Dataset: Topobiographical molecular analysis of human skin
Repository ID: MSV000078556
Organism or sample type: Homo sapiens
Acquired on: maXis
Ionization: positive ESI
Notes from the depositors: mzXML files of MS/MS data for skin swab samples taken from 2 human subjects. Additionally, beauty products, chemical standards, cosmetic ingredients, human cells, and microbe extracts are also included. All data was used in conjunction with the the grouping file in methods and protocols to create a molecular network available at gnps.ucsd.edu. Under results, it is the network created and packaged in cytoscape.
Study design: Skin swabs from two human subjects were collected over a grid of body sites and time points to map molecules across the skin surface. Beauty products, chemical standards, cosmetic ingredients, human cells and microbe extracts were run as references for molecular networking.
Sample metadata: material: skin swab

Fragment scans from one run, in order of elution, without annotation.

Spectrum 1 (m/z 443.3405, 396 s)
Ion m/z  rel_int
131.0886  8
133.0834  8
143.0903  7
165.1591  8
177.0922  8
227.1252  7
251.0341  8
287.2100  8
340.2081  7
351.6784  8
367.1955  7
390.2996  8
396.7915  8
400.0853  7
402.3353  7
406.1527  7
409.3403  7
443.3347  100

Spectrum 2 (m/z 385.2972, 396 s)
Ion m/z  rel_int
117.0907  5
166.0110  6
168.1130  7
215.0592  6
289.2762  5
315.1923  5
332.2645  5
352.3162  6
385.2920  100

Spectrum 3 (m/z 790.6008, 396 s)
Ion m/z  rel_int
131.0704  45
133.0890  75
155.1045  48
201.1060  43
221.1447  100
224.0644  45
240.1178  52
243.9408  45
297.1772  61
322.0164  50
353.2086  45
359.3216  61
466.1261  45
591.3685  61
693.4833  84
773.5611  59
787.4957  45
788.4368  45

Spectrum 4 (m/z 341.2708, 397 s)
Ion m/z  rel_int
103.0638  3
105.0332  9
118.0780  3
149.0926  3
163.0745  17
163.1109  2
164.0792  3
208.1845  3
222.1459  3
223.1308  3
229.0798  3
245.1406  3
276.1985  3
299.9562  3
323.1481  3
339.1058  3
339.2521  2
341.2669  100

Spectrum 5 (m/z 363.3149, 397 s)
Ion m/z  rel_int
107.9628  36
131.0020  36
133.0867  100
164.0787  83
195.1245  26
210.1340  38
230.1402  36
241.2218  36
243.1122  36
245.2340  36
249.1914  36
257.2714  40
270.0250  40
316.2730  38
318.8842  40
353.1859  38

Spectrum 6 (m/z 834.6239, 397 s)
Ion m/z  rel_int
177.1080  7
208.0899  6
268.9773  6
290.0537  6
299.2060  6
359.3100  6
471.7916  6
499.3643  9
543.3921  6
676.1612  6
738.4858  4
782.5466  6
817.4368  6
817.5827  19
819.5989  5
832.4352  5
834.6133  100

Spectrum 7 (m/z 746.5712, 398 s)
Ion m/z  rel_int
111.1171  5
133.0821  9
146.9711  5
147.0748  5
161.1163  5
197.1138  5
248.0440  5
265.1596  6
309.1886  6
351.2505  5
397.2406  6
398.2418  6
433.2542  6
459.2746  6
549.3309  5
729.5401  23
730.5432  14
746.5616  100

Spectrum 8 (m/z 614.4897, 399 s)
Ion m/z  rel_int
89.0589  10
99.0805  9
125.1013  10
127.1420  9
133.0861  21
183.2085  9
217.1574  9
221.1353  27
222.1458  9
272.2773  9
362.0775  10
415.2535  26
476.3670  9
585.3061  9
597.4533  40
598.4610  24
599.4549  13
614.4844  100

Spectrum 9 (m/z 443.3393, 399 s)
Ion m/z  rel_int
112.0864  11
133.0833  6
138.0367  8
141.1128  18
142.1193  6
178.9968  8
217.1077  7
287.0110  6
318.2030  7
363.2742  6
365.2035  7
367.1839  6
396.2093  7
404.1476  7
414.2257  6
418.2535  6
441.7924  9
443.3358  100

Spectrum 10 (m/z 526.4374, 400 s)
Ion m/z  rel_int
105.0698  7
133.0847  26
177.1142  22
196.0882  8
201.1624  8
221.1387  10
249.1509  7
271.2595  9
315.2841  12
325.2020  11
327.2020  50
328.2080  15
483.2440  7
489.3557  8
509.4039  100
510.4056  32
511.3985  9
526.4332  51

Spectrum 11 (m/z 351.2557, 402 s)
Ion m/z  rel_int
107.0723  16
133.0857  28
151.0940  100
152.1003  15
167.1426  13
175.1056  12
219.2192  13
220.2183  12
229.2034  15
261.1511  11
273.0984  13
283.1576  12
307.1124  11
310.2246  15
333.2969  33
348.2381  12
348.8097  16
349.2628  22

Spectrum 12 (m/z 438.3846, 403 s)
Ion m/z  rel_int
133.0863  32
135.1278  7
135.9982  5
141.1184  6
151.0975  6
177.1145  15
183.2123  6
239.1495  100
240.1513  15
258.7630  6
271.2623  8
313.1906  7
315.2997  7
331.2071  6
377.3259  9
421.3503  57
422.3528  21
424.3626  6

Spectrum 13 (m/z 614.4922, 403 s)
Ion m/z  rel_int
127.1488  5
177.1154  9
183.2028  6
221.1501  7
231.0552  6
265.1595  9
272.2612  5
283.0606  5
300.2044  6
315.2924  9
337.1041  7
415.2565  8
416.2526  11
525.3544  5
536.8177  5
597.4549  43
598.4507  12
614.4830  100

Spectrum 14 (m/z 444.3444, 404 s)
Ion m/z  rel_int
138.0111  100
193.1206  84
267.0897  76
293.1808  84
321.6562  92
354.1920  84
359.0164  92
361.2689  76
386.1784  68
400.2245  76
406.2569  80
409.3041  76

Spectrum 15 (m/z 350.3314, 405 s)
Ion m/z  rel_int
89.0609  6
110.1073  7
113.1294  6
127.1465  9
133.0879  24
140.9909  7
151.0967  100
152.0978  15
223.1309  6
263.1081  6
271.2624  14
272.2595  6
274.1704  6
292.0211  8
326.9190  6
333.3001  35
333.3453  6
343.1738  6

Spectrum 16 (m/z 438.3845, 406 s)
Ion m/z  rel_int
109.9863  8
133.0849  10
140.8705  8
177.1131  8
221.1385  8
239.1478  100
240.1508  13
241.1510  9
253.2060  10
275.0930  9
298.2818  11
333.3054  8
356.2341  9
375.2125  8
393.2470  11
421.3519  87
422.3559  29
433.2427  8

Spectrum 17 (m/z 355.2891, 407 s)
Ion m/z  rel_int
129.0788  91
133.1016  65
147.0821  65
151.1607  59
167.1451  65
169.0163  59
187.1471  76
191.1803  65
264.2282  68
275.2016  65
288.9307  85
298.8828  62
309.1223  71
314.3033  94
331.3069  100
332.3036  65
336.0731  68
353.3542  65

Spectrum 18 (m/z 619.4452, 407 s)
Ion m/z  rel_int
134.0887  35
159.1143  41
218.9954  37
221.1189  35
246.9400  37
247.2401  35
248.8526  39
297.0880  35
343.0742  39
467.1264  39
506.2998  37
553.1027  35
556.0898  37
599.4453  63
613.3442  35
616.4995  100
616.7908  41
617.4924  46

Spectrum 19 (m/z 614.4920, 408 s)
Ion m/z  rel_int
117.0907  9
131.0749  15
133.0846  28
161.1189  10
177.1138  41
183.2159  13
221.1396  9
227.2389  10
252.9718  12
272.2643  21
315.2900  23
316.2873  13
327.1989  13
415.2515  28
416.2560  10
597.4592  100
598.4643  26
599.4683  10

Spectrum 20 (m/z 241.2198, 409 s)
Ion m/z  rel_int
95.0842  22
109.1023  31
111.0805  18
111.1172  16
121.1006  43
123.1168  18
125.0978  21
135.1166  49
139.1112  40
149.1323  73
150.1355  15
153.1273  49
163.1473  28
167.1428  18
199.1709  14
205.1950  100
206.1991  24
223.2059  72

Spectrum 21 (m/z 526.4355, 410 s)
Ion m/z  rel_int
113.1311  5
115.0559  6
133.0875  13
147.0894  5
177.1137  11
183.2085  5
221.1366  10
261.1093  6
267.1547  5
271.2679  6
315.2837  11
327.2012  29
328.2033  14
385.1869  5
509.2884  5
509.4045  100
510.4080  17
526.4323  72

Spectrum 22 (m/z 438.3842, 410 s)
Ion m/z  rel_int
133.0846  35
165.1258  9
177.1080  12
183.2107  21
189.0430  9
201.1264  11
221.1337  15
239.1494  100
251.1632  9
262.0674  9
315.2854  10
360.3284  10
374.0772  8
421.3534  49
422.3528  25
424.3624  8
430.7178  9
434.1948  8

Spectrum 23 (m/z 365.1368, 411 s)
Ion m/z  rel_int
115.9554  6
140.9814  6
231.2213  5
243.1023  12
278.2013  6
294.1721  5
309.9794  7
314.1024  7
359.2498  5
363.3008  5
365.1353  100

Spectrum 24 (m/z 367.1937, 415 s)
Ion m/z  rel_int
116.9846  5
141.9612  7
174.9887  7
283.1506  4
285.1338  7
293.1227  4
301.1477  7
303.1491  12
309.2061  4
311.1880  5
320.1493  4
321.1549  13
339.2175  4
340.1747  4
344.1697  6
348.1932  4
365.1371  100
365.2634  30

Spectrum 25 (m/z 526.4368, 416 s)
Ion m/z  rel_int
107.0853  13
133.0886  24
163.1111  8
177.1128  31
184.2104  8
221.1351  16
227.2337  9
256.2424  9
301.2124  10
315.2895  13
327.2024  33
328.2005  15
329.1862  8
492.3922  9
509.4046  100
510.4114  24
511.4126  11
523.3633  12

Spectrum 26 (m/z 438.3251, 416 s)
Ion m/z  rel_int
119.0826  5
127.1555  6
133.0837  12
164.1105  5
177.1185  6
200.1259  7
225.0892  7
226.9513  5
239.1478  49
241.1662  6
246.1627  6
396.1196  6
397.2031  5
421.3521  14
422.3549  13
428.1468  6
438.3200  100

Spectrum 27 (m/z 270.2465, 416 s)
Ion m/z  rel_int
97.1016  5
109.1013  8
110.1051  4
111.1214  4
115.0750  5
117.0906  7
131.1094  4
135.1185  5
145.1163  5
149.0222  4
192.1849  5
193.1922  4
211.2047  17
229.2158  100
230.2188  14
247.2264  30
248.2323  6
261.2333  4

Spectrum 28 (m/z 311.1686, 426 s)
Ion m/z  rel_int
91.0521  4
105.0694  14
106.0727  6
107.0480  6
111.1151  5
118.0748  8
135.0426  13
147.0725  10
150.0627  5
151.1118  6
161.0985  7
164.9981  5
177.0607  6
202.0487  5
203.1041  6
293.1744  9
309.1315  4
311.1651  100

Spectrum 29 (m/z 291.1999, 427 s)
Ion m/z  rel_int
95.0497  7
103.0538  9
107.9669  6
118.0422  12
132.0578  6
133.0641  15
141.9083  6
161.0606  100
162.0649  19
179.0701  64
180.0713  17
196.0741  6
201.1171  5
209.1582  6
226.0836  7
248.9091  6
271.1992  7
274.0617  6

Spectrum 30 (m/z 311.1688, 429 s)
Ion m/z  rel_int
97.9726  31
118.0780  37
125.0568  27
135.0455  91
139.9893  30
146.0725  37
161.0609  31
161.0970  100
177.0603  27
178.0829  33
180.0703  28
204.0994  27
211.1728  52
293.1821  60
294.2198  36
297.1461  28
309.1366  36
309.2021  31
